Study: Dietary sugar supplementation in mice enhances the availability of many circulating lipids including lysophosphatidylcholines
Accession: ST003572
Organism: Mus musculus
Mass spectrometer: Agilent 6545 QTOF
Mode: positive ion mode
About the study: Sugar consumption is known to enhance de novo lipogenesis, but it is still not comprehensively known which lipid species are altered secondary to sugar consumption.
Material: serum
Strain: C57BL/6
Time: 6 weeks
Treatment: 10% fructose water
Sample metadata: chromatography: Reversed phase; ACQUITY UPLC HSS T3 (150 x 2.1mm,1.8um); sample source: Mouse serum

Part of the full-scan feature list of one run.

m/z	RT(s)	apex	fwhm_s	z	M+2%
485.4	76	6.8e3	4	1	-
384.8	76	5.2e3	4	1	-
385.3	76	2.5e3	4	-	-
1171.3	77	1.8e3	5	1	21
990.4	77	5.4e3	4	1	12
973.3	77	5.0e3	4	1	13
1149.3	77	4.2e3	4	1	15
205.1	78	4.0e3	2	-	-
995.3	78	1.8e3	5	1	-
258.1	78	2.0e5	3	1	1
184.1	78	9.9e3	3	1	-
166.1	78	2.5e3	4	-	-
162.1	79	7.6e4	2	1	-
159.1	79	2.1e3	4	-	-
192.2	79	4.7e3	1	1	-
248.1	80	3.1e3	4	-	-
204.1	80	2.7e5	4	1	1
160.1	80	5.0e4	4	1	-
316.2	80	9.5e3	2	-	-
202.2	80	8.6e3	3	-	-
163.1	80	5.3e3	4	-	-
564.4	80	2.0e3	2	-	-
192.2	81	8.1e3	3	1	9
476.3	81	5.4e3	2	-	-
174.1	81	2.9e3	4	1	-
344.2	81	2.5e3	2	-	-
218.1	81	2.2e3	3	1	-
229.2	81	1.9e3	3	-	-
173.1	81	3.3e3	4	-	-
275.1	81	2.5e3	5	-	-
319.1	81	2.4e3	4	-	-
247.1	81	2.0e3	2	-	-
363.2	81	1.9e3	3	-	-
327.2	82	3.7e3	2	-	-
166.1	82	3.0e3	6	1	20
205.1	82	2.4e3	6	-	-
280.1	82	1.9e4	2	1	-
257.1	82	7.4e3	1	-	-
564.4	82	4.0e3	2	-	-
221.0	82	3.8e3	2	1	11
